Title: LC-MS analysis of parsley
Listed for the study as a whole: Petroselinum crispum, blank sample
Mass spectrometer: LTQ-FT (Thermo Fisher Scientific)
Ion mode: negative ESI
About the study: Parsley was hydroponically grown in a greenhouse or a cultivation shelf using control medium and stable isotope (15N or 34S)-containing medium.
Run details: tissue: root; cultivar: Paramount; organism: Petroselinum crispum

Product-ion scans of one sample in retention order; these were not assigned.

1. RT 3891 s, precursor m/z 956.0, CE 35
#mass/charge	rel. int.
453.4	21
454.6	5
455.5	7
523.5	100
524.5	9
551.5	8
569.5	6
595.3	32
596.4	4
613.6	20
614.5	3
713.5	4
731.6	25
793.5	10
794.5	3
893.6	9
937.5	23
938.6	5

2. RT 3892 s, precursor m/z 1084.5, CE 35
#mass/charge	rel. int.
842.4	60
980.5	80
1054.0	64
1062.2	36
1069.7	100

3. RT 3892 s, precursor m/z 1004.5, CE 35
#mass/charge	rel. int.
312.3	12
425.3	7
620.6	13
699.8	18
722.6	100
723.4	17
727.7	10
730.6	14
731.4	11
741.6	14
794.4	15
824.5	8
870.3	21
875.5	14
891.6	10
937.3	10
958.2	30
985.0	11

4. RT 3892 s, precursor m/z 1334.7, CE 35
#mass/charge	rel. int.
1007.4	100
1016.5	35
1083.5	97
1308.0	40
1320.2	34

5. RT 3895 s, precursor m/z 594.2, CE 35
#mass/charge	rel. int.
210.1	2
235.2	3
254.2	15
272.2	37
289.2	4
291.2	2
321.2	100
465.3	4
550.4	3
576.3	14

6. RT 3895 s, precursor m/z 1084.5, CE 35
#mass/charge	rel. int.
460.3	8
538.2	12
608.6	29
665.6	12
718.2	24
841.3	6
858.4	45
903.4	19
1010.9	47
1014.7	100
1053.8	51

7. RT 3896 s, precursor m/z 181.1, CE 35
#mass/charge	rel. int.
58.9	4
71.0	6
85.0	5
86.9	3
89.0	28
101.0	43
113.0	11
114.9	4
118.9	32
131.0	13
143.1	9
148.9	10
161.0	7
163.0	100

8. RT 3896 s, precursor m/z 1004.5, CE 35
#mass/charge	rel. int.
387.0	14
698.6	37
711.6	23
722.5	44
818.4	19
832.0	15
839.5	13
840.6	46
874.3	22
875.5	100
907.5	18
914.5	19
915.2	34
918.5	15
956.1	35
970.1	38
977.9	40
982.5	61

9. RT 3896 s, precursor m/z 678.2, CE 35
#mass/charge	rel. int.
254.1	4
272.2	5
288.2	4
306.2	55
371.1	3
386.1	3
564.4	30
598.2	100
631.7	2
659.4	3
660.3	15

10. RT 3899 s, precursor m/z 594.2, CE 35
#mass/charge	rel. int.
179.1	3
210.2	3
254.2	11
272.1	48
289.3	4
321.2	100
465.4	4
550.2	3
562.1	2
576.2	11

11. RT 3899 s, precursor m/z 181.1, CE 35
#mass/charge	rel. int.
58.9	4
71.0	6
73.0	2
85.0	3
88.9	33
97.0	2
101.0	46
113.0	14
114.9	6
118.9	38
130.9	16
143.0	11
148.9	9
161.0	10
163.0	100

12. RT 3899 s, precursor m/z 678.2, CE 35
#mass/charge	rel. int.
254.2	3
272.1	8
288.2	5
306.1	100
417.3	3
435.1	5
564.4	22
580.2	2
581.5	2
598.2	64
660.2	14

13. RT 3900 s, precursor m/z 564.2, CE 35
#mass/charge	rel. int.
179.0	4
210.2	3
254.1	18
269.1	15
270.2	32
272.1	37
288.1	3
291.3	4
304.1	8
306.2	100
431.3	2
432.2	5
435.3	3
476.4	3
489.4	3
520.4	4
528.3	6
546.2	16

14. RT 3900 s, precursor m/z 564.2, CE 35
#mass/charge	rel. int.
179.1	5
210.2	2
254.2	15
269.2	2
272.1	16
288.1	4
306.1	100
308.2	5
385.4	2
470.3	4
521.4	5
522.4	17
547.8	3
548.5	3

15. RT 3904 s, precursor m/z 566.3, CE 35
#mass/charge	rel. int.
254.1	9
272.2	9
288.1	3
306.1	100
521.4	4
522.3	3
548.2	4

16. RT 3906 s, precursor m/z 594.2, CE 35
#mass/charge	rel. int.
179.0	4
210.2	2
254.2	13
272.1	56
289.1	3
321.2	100
465.2	3
508.2	2
550.5	6
576.2	9

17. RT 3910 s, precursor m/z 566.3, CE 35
#mass/charge	rel. int.
179.0	2
254.2	7
272.2	6
288.1	5
306.1	100
470.3	3
548.4	2

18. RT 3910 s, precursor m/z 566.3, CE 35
#mass/charge	rel. int.
179.1	3
254.1	5
255.1	4
272.2	7
273.1	3
288.1	5
289.1	3
306.1	100
307.2	55
471.3	4
523.1	4
549.4	2

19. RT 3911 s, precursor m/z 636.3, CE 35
#mass/charge	rel. int.
526.5	6
560.3	30
586.4	12
592.4	3
604.3	100
618.3	5

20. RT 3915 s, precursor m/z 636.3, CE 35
#mass/charge	rel. int.
526.3	6
560.3	32
586.3	11
592.3	3
604.2	100
618.4	3

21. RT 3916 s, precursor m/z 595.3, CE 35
#mass/charge	rel. int.
179.1	3
210.1	4
254.1	22
255.1	3
272.2	60
273.2	9
306.2	2
321.3	100
322.3	34
362.1	2
465.2	7
466.3	3
550.3	9
551.4	5
576.3	14
577.2	7

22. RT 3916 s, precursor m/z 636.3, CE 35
#mass/charge	rel. int.
315.2	3
526.3	4
527.5	6
560.4	18
561.4	31
586.5	7
587.4	10
592.3	2
593.3	2
604.2	64
605.2	100
618.4	2
619.3	4

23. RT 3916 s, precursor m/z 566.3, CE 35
#mass/charge	rel. int.
179.0	2
254.2	8
255.2	5
272.1	11
273.2	5
288.1	4
289.1	6
306.1	100
307.2	69
388.3	2
471.2	3
505.5	3
523.4	3
535.6	3
547.4	3
548.5	2
549.5	7

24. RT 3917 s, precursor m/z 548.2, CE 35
#mass/charge	rel. int.
254.2	5
263.1	2
272.2	7
275.2	3
404.2	3
419.4	9
455.4	10
473.4	3
486.4	6
504.3	25
507.2	2
514.2	6
530.3	100

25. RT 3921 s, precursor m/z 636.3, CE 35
#mass/charge	rel. int.
315.2	5
508.4	2
526.3	6
560.3	31
586.4	10
592.4	2
604.2	100
618.2	4

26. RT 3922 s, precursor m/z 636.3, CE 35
#mass/charge	rel. int.
315.2	5
316.3	5
526.3	2
527.3	4
560.3	12
561.4	31
586.6	3
587.5	13
593.4	4
604.2	36
605.2	100
619.3	5

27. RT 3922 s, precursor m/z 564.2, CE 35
#mass/charge	rel. int.
179.0	11
210.0	11
254.2	60
269.2	40
270.1	65
272.2	100
291.3	20
304.2	8
306.1	81
351.6	6
432.4	19
435.2	7
444.3	7
469.3	6
518.7	5
519.6	9
520.5	6
546.2	34

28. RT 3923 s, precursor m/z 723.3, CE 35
#mass/charge	rel. int.
231.0	22
266.2	12
275.2	19
300.0	11
318.2	27
326.2	11
369.4	18
403.2	18
413.3	26
429.2	34
447.3	86
473.3	13
645.4	27
661.3	11
671.3	11
679.2	29
689.4	100
705.3	97

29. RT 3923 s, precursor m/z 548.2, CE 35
#mass/charge	rel. int.
171.0	3
254.1	8
272.1	7
275.1	3
360.0	4
404.2	3
419.5	8
448.4	3
455.3	15
473.3	7
486.2	8
502.4	4
503.9	7
504.5	27
512.3	3
514.6	5
527.0	5
530.4	100

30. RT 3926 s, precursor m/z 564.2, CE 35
#mass/charge	rel. int.
179.1	8
210.0	17
254.1	91
269.1	39
270.2	33
272.2	100
288.2	6
291.2	15
304.2	5
306.2	56
308.2	9
431.2	9
432.2	15
435.2	8
435.8	5
446.6	6
506.5	5
546.3	42

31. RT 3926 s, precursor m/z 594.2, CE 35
#mass/charge	rel. int.
210.1	4
254.1	27
272.2	62
289.0	3
306.2	4
321.2	100
431.2	5
465.3	6
484.6	3
548.6	4
550.3	12
576.3	19
585.1	3

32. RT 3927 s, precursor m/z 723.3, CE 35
#mass/charge	rel. int.
231.0	11
240.1	7
275.1	8
300.2	9
318.2	29
351.0	11
369.3	30
403.2	25
413.2	15
429.3	28
447.2	100
473.3	14
560.3	10
645.4	21
671.3	18
679.2	43
689.4	64
705.3	93

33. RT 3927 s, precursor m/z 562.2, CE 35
#mass/charge	rel. int.
254.2	9
269.1	31
288.2	7
300.6	6
306.2	100
433.4	4
444.2	15
460.4	4
465.4	5
466.4	14
482.4	5
484.3	14
500.3	5
502.2	10
510.4	6
516.3	5
518.3	11
544.2	40

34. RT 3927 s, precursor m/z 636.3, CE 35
#mass/charge	rel. int.
307.2	2
315.2	16
316.3	10
526.6	4
527.5	5
543.5	2
559.6	3
560.4	15
561.4	41
571.3	2
586.5	5
587.5	14
592.1	3
593.4	4
603.7	7
604.3	48
605.3	100
619.5	6

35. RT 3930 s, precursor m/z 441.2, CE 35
#mass/charge	rel. int.
151.1	6
157.1	5
193.2	31
195.1	17
219.3	21
221.2	7
245.2	5
249.1	6
253.2	100
259.2	27
277.3	19
289.2	7
293.3	75
311.2	94
323.0	7
381.2	38
399.2	79
422.9	7

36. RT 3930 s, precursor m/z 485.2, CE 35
#mass/charge	rel. int.
199.7	21
205.0	21
379.3	45
389.7	29
396.3	23
399.3	41
422.4	20
424.0	18
426.0	19
428.1	30
438.7	51
441.0	58
441.6	42
449.2	61
452.5	25
465.1	29
470.4	100
477.4	49

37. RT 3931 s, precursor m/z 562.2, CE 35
#mass/charge	rel. int.
254.0	10
269.2	34
272.2	11
288.1	8
306.1	100
340.3	8
409.3	4
413.5	7
431.2	6
443.3	5
444.4	10
484.3	23
500.3	9
502.4	8
510.3	10
518.2	25
528.3	11
544.4	49

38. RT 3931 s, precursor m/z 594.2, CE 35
#mass/charge	rel. int.
179.1	10
210.1	4
254.2	56
272.2	93
306.1	5
321.2	100
362.2	3
409.4	3
431.1	4
450.4	6
465.2	15
471.2	4
532.5	5
534.5	4
550.4	16
558.3	6
575.6	7
576.3	31

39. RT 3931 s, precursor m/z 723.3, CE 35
#mass/charge	rel. int.
230.9	22
300.1	10
318.2	10
369.3	15
403.3	10
413.2	14
429.2	30
447.2	74
473.3	11
594.2	20
601.7	12
645.4	14
661.3	11
671.1	9
678.8	25
679.4	20
689.4	78
705.5	100

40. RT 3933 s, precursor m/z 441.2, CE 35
#mass/charge	rel. int.
157.1	6
193.1	30
195.1	19
219.2	35
221.1	8
245.3	11
249.2	7
253.2	100
259.2	29
277.4	14
279.2	11
285.3	7
293.2	74
311.1	97
319.2	6
323.2	9
381.2	58
399.2	87

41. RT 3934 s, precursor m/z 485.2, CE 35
#mass/charge	rel. int.
295.2	21
317.0	22
357.3	23
369.1	23
387.3	27
399.3	33
409.5	30
416.8	23
421.5	22
439.1	49
441.4	100
449.3	77
457.4	22
466.2	22
467.2	85
468.0	21
469.0	21
470.6	43

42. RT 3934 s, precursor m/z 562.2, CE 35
#mass/charge	rel. int.
269.1	32
272.1	8
288.1	6
306.2	100
360.2	5
409.3	5
431.3	5
443.5	5
466.3	15
483.3	5
484.4	16
500.3	4
501.4	6
502.4	6
510.3	11
518.4	17
526.2	6
544.2	60

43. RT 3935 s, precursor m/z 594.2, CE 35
#mass/charge	rel. int.
179.1	7
210.1	10
254.1	65
272.2	100
310.0	2
321.3	53
329.3	3
339.5	2
451.4	3
465.1	21
490.3	3
520.0	2
547.7	5
549.3	3
550.3	16
558.4	3
576.2	40
577.2	6

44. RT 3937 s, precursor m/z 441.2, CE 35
#mass/charge	rel. int.
157.0	8
193.1	26
195.2	17
219.2	21
235.2	9
237.2	4
249.3	5
253.2	100
259.3	20
275.3	7
277.2	14
279.1	8
289.3	4
293.3	76
311.3	85
323.2	6
381.2	64
399.2	79

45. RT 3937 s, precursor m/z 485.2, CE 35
#mass/charge	rel. int.
228.3	9
286.6	11
341.2	11
398.2	29
399.3	10
401.2	12
419.6	10
421.5	13
436.9	22
440.3	95
441.2	100
447.3	12
448.3	60
449.2	17
467.5	23
469.2	18
470.4	15
479.0	10

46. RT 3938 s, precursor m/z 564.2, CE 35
#mass/charge	rel. int.
179.1	19
210.1	8
211.2	7
254.1	86
255.1	26
271.2	10
272.2	100
273.2	54
291.3	8
292.4	11
306.3	9
307.2	15
435.1	7
436.3	22
469.3	19
521.4	13
546.3	15
547.2	45

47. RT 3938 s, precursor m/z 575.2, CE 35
#mass/charge	rel. int.
206.7	4
401.1	100
413.5	4
424.3	3
446.2	6
457.1	27
457.8	4
470.4	3
479.3	5
489.3	20
498.4	5
513.3	9
515.2	4
531.3	9
539.3	5
557.0	15
557.7	4
575.5	3

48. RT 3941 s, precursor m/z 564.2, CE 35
#mass/charge	rel. int.
179.1	16
210.1	13
254.0	65
255.1	25
269.1	8
271.1	6
272.1	100
273.2	44
291.1	6
306.2	8
307.2	7
420.3	7
435.4	9
436.3	14
469.4	14
521.3	4
546.2	12
547.3	46

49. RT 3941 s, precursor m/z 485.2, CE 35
#mass/charge	rel. int.
176.1	20
180.1	35
196.9	18
200.1	20
232.3	17
276.1	33
302.1	18
334.0	100
423.5	28
429.2	20
439.4	17
440.5	23
442.2	25
443.4	19
448.3	56
450.0	82
467.6	25
470.6	25

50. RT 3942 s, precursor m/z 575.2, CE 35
#mass/charge	rel. int.
253.1	3
357.5	4
401.3	100
446.8	4
451.6	8
457.2	32
465.3	6
467.1	3
479.0	4
489.3	3
498.4	6
515.2	9
529.4	7
530.5	4
531.2	10
539.1	3
556.9	4
557.6	13

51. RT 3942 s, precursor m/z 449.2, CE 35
#mass/charge	rel. int.
134.0	17
160.1	43
162.1	8
201.0	5
202.2	6
245.2	100
270.3	9
277.0	7
280.4	7
303.1	6
321.2	56
355.3	11
372.3	11
373.4	11
387.4	23
405.1	9
417.3	10
431.3	11

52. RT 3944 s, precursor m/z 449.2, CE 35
#mass/charge	rel. int.
133.9	17
160.0	47
165.0	6
201.2	6
202.1	11
228.2	5
245.1	100
270.2	6
277.2	9
280.3	7
321.2	49
355.4	10
372.2	10
373.4	9
387.4	19
405.5	8
417.4	6
431.4	9

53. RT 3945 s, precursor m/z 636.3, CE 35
#mass/charge	rel. int.
306.1	17
315.2	100
437.9	2
560.3	3
574.2	4
586.5	3
592.4	21
604.2	14
618.3	18

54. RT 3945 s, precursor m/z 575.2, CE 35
#mass/charge	rel. int.
175.0	3
179.0	3
284.2	4
401.3	100
406.7	2
413.4	3
437.1	2
446.1	3
448.3	3
457.3	12
479.4	3
489.1	5
499.3	3
513.4	3
519.2	3
529.5	7
531.3	10
557.2	14

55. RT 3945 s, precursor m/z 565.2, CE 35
#mass/charge	rel. int.
179.1	12
210.0	7
211.1	5
225.2	5
254.1	38
255.1	18
269.2	5
270.0	7
271.1	6
272.1	100
273.1	29
291.4	7
306.1	15
421.4	6
436.3	5
521.2	4
546.4	17
547.4	38

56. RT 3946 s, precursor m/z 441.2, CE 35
#mass/charge	rel. int.
157.2	15
193.2	20
194.3	12
219.2	33
220.4	19
253.1	97
254.2	50
259.2	28
260.2	17
293.2	56
294.2	26
311.2	100
312.2	84
381.2	53
382.2	41
399.2	53
400.3	70
406.3	16

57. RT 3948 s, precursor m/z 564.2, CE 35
#mass/charge	rel. int.
179.0	14
210.1	14
236.0	2
254.1	73
269.1	24
270.2	22
272.1	100
291.3	13
306.2	28
420.1	5
432.3	8
435.2	15
486.4	2
517.4	3
518.3	3
520.5	3
545.5	5
546.4	39

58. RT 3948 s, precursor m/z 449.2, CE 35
#mass/charge	rel. int.
134.0	19
160.0	37
201.0	7
202.1	10
228.1	7
245.1	100
261.2	4
270.3	12
277.2	7
290.2	7
303.3	5
321.3	39
355.3	5
372.2	8
373.4	14
387.4	16
405.3	6
417.4	13

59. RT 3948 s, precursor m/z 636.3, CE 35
#mass/charge	rel. int.
288.2	5
306.1	24
315.3	100
404.3	2
438.3	7
560.5	4
582.8	2
586.4	5
592.4	37
604.2	22
618.4	33

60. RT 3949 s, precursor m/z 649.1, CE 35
#mass/charge	rel. int.
255.2	3
293.9	5
294.5	3
306.1	3
311.3	5
316.0	3
367.6	6
445.3	4
553.1	5
564.6	3
581.0	4
586.3	5
602.7	6
603.4	4
605.4	100
616.4	7
630.5	3
631.6	14

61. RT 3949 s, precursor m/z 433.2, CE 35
#mass/charge	rel. int.
218.2	24
231.2	8
233.2	17
243.3	8
261.2	100
277.1	11
287.2	8
288.2	10
289.2	9
305.1	7
328.3	11
357.4	42
370.4	9
371.4	30
387.2	15
388.3	18
389.3	20
415.3	16

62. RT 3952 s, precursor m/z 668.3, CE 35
#mass/charge	rel. int.
254.2	11
272.2	9
288.2	5
306.2	100
315.2	18
320.2	2
606.3	2
636.4	49
650.0	4

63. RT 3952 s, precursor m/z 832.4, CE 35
#mass/charge	rel. int.
256.1	11
325.2	11
343.3	23
359.2	8
392.4	2
454.4	37
472.2	100
506.4	20
703.3	3
788.4	2
814.3	25

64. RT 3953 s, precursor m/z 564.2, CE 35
#mass/charge	rel. int.
179.0	12
210.1	12
254.1	54
269.1	52
270.1	63
272.1	100
291.3	19
306.2	69
359.3	5
391.3	6
431.7	5
432.3	11
435.3	6
471.2	3
502.4	4
520.2	7
546.2	39
547.3	4

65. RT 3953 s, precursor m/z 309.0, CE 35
#mass/charge	rel. int.
229.2	100

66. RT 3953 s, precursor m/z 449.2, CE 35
#mass/charge	rel. int.
134.0	28
134.9	10
160.0	46
161.0	19
175.1	9
201.1	10
202.3	20
245.2	85
246.1	100
271.3	14
321.2	42
322.1	46
356.3	14
374.3	13
387.4	16
388.3	34
406.3	12
418.4	10

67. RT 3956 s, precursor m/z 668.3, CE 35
#mass/charge	rel. int.
254.2	9
272.1	7
288.2	7
306.2	100
315.3	16
618.3	3
636.3	49

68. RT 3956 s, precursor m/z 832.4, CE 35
#mass/charge	rel. int.
238.2	2
256.1	12
325.3	8
343.3	16
359.3	8
410.2	2
436.1	4
454.3	30
472.2	100
473.2	4
488.3	2
506.2	16
703.5	5
814.5	10

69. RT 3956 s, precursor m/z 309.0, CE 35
#mass/charge	rel. int.
229.1	100

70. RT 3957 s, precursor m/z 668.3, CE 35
#mass/charge	rel. int.
254.1	10
255.1	4
271.9	2
288.0	8
289.2	6
306.1	100
307.2	38
315.3	16
316.2	8
561.5	2
618.4	4
619.2	3
636.3	23
637.4	38
650.9	2

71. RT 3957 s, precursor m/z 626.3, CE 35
#mass/charge	rel. int.
254.2	9
272.1	22
353.3	100
563.3	6
581.9	4
608.2	10

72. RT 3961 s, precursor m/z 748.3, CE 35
#mass/charge	rel. int.
238.2	6
256.2	12
307.2	3
325.2	7
359.2	2
392.3	3
436.1	8
444.3	3
454.2	20
470.3	13
472.3	4
488.3	67
506.2	100
652.4	2
670.4	2
704.5	26
730.4	10

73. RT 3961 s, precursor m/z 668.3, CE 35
#mass/charge	rel. int.
254.2	6
272.2	5
288.1	7
306.2	100
315.3	16
618.3	3
636.3	41

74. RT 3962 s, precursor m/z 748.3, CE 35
#mass/charge	rel. int.
238.2	7
256.1	20
257.1	8
325.3	14
436.3	8
437.3	12
454.3	26
455.3	23
470.4	18
471.2	18
488.2	75
489.3	86
506.2	100
507.3	97
671.3	6
687.3	6
705.5	45
731.4	21
